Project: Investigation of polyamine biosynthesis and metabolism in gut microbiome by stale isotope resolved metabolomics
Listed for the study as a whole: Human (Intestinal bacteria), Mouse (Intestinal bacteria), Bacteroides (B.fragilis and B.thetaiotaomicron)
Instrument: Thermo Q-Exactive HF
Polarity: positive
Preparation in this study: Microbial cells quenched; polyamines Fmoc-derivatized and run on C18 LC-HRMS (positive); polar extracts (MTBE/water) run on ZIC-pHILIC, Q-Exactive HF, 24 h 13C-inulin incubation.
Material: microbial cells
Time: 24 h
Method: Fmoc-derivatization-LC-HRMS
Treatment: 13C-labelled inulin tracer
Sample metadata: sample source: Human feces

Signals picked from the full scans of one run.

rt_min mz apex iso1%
11.38 88.113 2.8e6 -
11.38 551.273 1.1e6 -
11.39 159.076 8.0e5 -
11.40 337.154 3.0e6 23
11.40 311.175 2.0e6 25
11.40 115.087 1.4e6 -
11.40 101.060 1.9e6 -
11.41 550.269 2.4e6 -
11.41 130.119 1.1e6 12
11.42 131.156 1.6e6 -
11.42 180.089 1.4e6 -
11.42 537.256 9.0e5 35
11.42 578.300 8.7e5 41
11.42 178.077 6.4e5 -
11.43 101.060 1.8e6 8
11.47 81.070 7.5e5 -
11.48 130.120 9.3e5 -
11.50 99.081 2.3e6 -
11.50 102.128 2.8e6 -
11.53 283.263 6.6e5 -
11.54 99.081 2.4e6 -
11.56 130.119 1.1e6 -
11.57 101.060 1.8e6 -
11.57 130.168 7.1e5 -
11.60 495.191 1.6e6 34
11.62 104.050 6.2e5 -
11.64 101.060 1.6e6 -
11.65 107.049 3.1e6 -
11.66 351.170 2.2e6 20
11.66 592.316 1.1e6 -
11.67 325.190 2.6e6 -
11.67 88.113 3.0e6 -
11.67 564.285 1.8e6 43
11.68 130.154 3.2e6 -
11.68 551.272 5.3e5 -
11.70 129.102 1.3e6 -
11.70 178.077 9.5e5 -
11.70 550.268 8.3e5 -
11.70 326.194 6.2e5 -
11.72 107.049 3.2e6 -
11.72 102.128 3.1e6 -
11.75 88.113 3.0e6 -
11.76 114.091 1.6e6 -
11.78 107.049 3.1e6 -
11.81 102.128 3.1e6 -
11.81 130.199 1.3e6 9
11.82 88.112 2.8e6 -
11.82 131.156 1.6e6 -
11.82 130.118 1.0e6 -
11.84 285.242 6.8e5 -
11.86 321.239 5.6e5 -
11.86 303.252 5.3e5 25
11.87 130.199 1.2e6 -
11.87 130.117 5.8e5 -
11.88 130.119 1.4e6 -
11.88 299.257 9.4e5 -
11.89 88.112 3.0e6 -
11.89 99.081 1.7e6 -
11.89 80.050 1.5e6 -
11.90 114.091 1.5e6 -
11.90 130.120 1.1e6 -
11.92 88.112 2.8e6 -
11.94 131.156 1.7e6 -
11.99 80.050 1.5e6 -
11.99 130.199 1.2e6 -
11.99 431.351 8.0e5 28
12.00 102.128 3.2e6 -
12.00 114.091 1.5e6 -
12.03 88.112 3.1e6 -
12.04 269.128 6.6e5 -
12.05 107.049 2.3e6 -
12.06 131.156 1.7e6 -
12.06 537.249 6.1e5 -
12.07 130.199 1.3e6 -
12.09 336.325 1.2e6 -
12.13 88.113 2.9e6 -
12.14 507.271 8.9e5 -
12.14 530.347 7.3e5 32
12.15 337.200 5.7e5 24
12.15 512.415 5.7e5 33
12.15 88.113 3.0e6 -
12.18 107.049 1.9e6 -
12.20 130.119 1.4e6 -
12.21 468.389 8.1e5 30
12.22 130.199 1.3e6 -
12.23 424.362 1.0e6 24
12.26 130.120 1.3e6 -
12.26 363.310 7.8e5 -
12.29 319.284 3.0e6 -
12.29 336.310 1.9e6 -
12.29 380.336 1.2e6 20
12.29 349.169 6.5e5 28
12.30 614.178 1.6e6 42
12.30 370.128 1.4e6 21
12.30 115.039 7.1e5 -
12.30 320.287 5.6e5 -
12.31 276.261 7.2e5 -
12.31 101.071 6.2e5 -
12.33 300.289 2.3e6 -
12.33 292.284 7.7e5 -
12.35 131.156 1.6e6 -
12.37 130.119 1.3e6 -
12.37 130.168 1.0e6 -
12.37 130.169 7.1e5 -
12.40 130.199 1.3e6 -
12.40 101.060 7.7e5 -
12.41 131.156 1.7e6 -
12.41 88.113 3.1e6 -
12.45 352.320 8.7e5 27
12.45 88.113 3.0e6 8
12.46 80.050 1.5e6 -
12.49 128.143 1.6e6 -
12.49 482.404 8.3e5 27
12.49 373.303 6.6e5 25
12.49 526.430 6.1e5 25
12.49 304.299 5.5e5 -
12.49 131.156 1.8e6 -
12.49 337.200 7.9e5 17
12.52 131.156 1.8e6 -
12.53 88.113 2.9e6 -
12.53 130.199 1.3e6 -
12.55 102.128 3.2e6 -
12.59 80.050 1.4e6 -
12.59 107.049 1.3e6 -
12.62 131.156 1.7e6 -
12.64 88.113 3.1e6 -
12.66 131.156 1.7e6 -
12.66 526.430 5.9e5 -
12.68 102.128 3.2e6 -
12.70 107.049 1.2e6 -
12.71 131.156 1.6e6 -
12.73 101.071 6.5e5 -
12.74 88.113 3.2e6 -
12.74 131.156 1.7e6 -
12.75 102.128 3.0e6 -
12.78 88.112 3.1e6 -
12.78 80.050 1.4e6 12
12.81 438.378 8.3e5 -
12.81 482.404 7.0e5 31
12.81 530.310 5.8e5 31
12.82 88.113 3.1e6 -
12.85 88.112 2.9e6 -
12.86 394.352 6.1e5 -
12.88 101.060 6.7e5 -
12.90 131.156 1.7e6 -
12.91 130.120 1.1e6 -
12.97 130.120 1.2e6 -
12.99 256.263 7.1e5 22
12.99 131.156 1.8e6 -
12.99 80.050 1.4e6 -
13.05 130.120 1.2e6 -
13.07 102.128 3.1e6 -
13.09 88.113 3.2e6 -
13.10 130.118 7.7e5 -
13.10 101.060 6.8e5 -
13.12 88.113 3.0e6 -
13.15 130.200 1.2e6 -
13.16 88.113 3.1e6 -
13.18 131.156 1.7e6 -
13.19 313.273 5.5e5 21
13.26 101.071 7.5e5 -
13.28 80.050 1.3e6 -
13.29 337.201 6.5e5 20
13.32 130.120 1.4e6 -
13.43 131.156 1.6e6 -
13.46 131.156 1.7e6 -
13.49 130.199 1.3e6 10
13.50 411.361 1.2e6 -
13.52 88.113 2.7e6 -
13.52 279.231 7.3e5 7
13.53 257.247 6.7e5 23
13.54 130.119 1.3e6 -
13.57 102.128 3.1e6 -
13.57 354.269 7.0e5 -
13.59 102.128 3.1e6 -
13.60 131.156 1.7e6 -
13.60 494.565 1.3e6 38
13.66 80.050 1.2e6 -
13.66 88.112 3.2e6 -
13.66 834.349 1.2e6 62
13.66 816.381 8.3e5 -
13.69 130.199 1.4e6 -
13.70 131.156 1.6e6 -
13.71 829.394 1.8e6 -
13.71 818.388 8.2e5 -
13.71 832.404 6.7e5 -
13.74 831.401 1.3e6 -
13.74 131.156 1.8e6 -
13.74 830.398 9.7e5 -
13.77 130.199 1.1e6 -
13.78 80.050 1.4e6 -
13.80 130.119 1.3e6 -
13.84 130.119 1.3e6 -
13.88 391.283 1.3e6 -
13.89 88.113 3.2e6 7
13.89 130.199 1.4e6 -
13.92 88.113 3.0e6 -
13.93 130.118 1.4e6 -
13.95 427.356 1.6e6 -
13.97 131.156 1.7e6 -
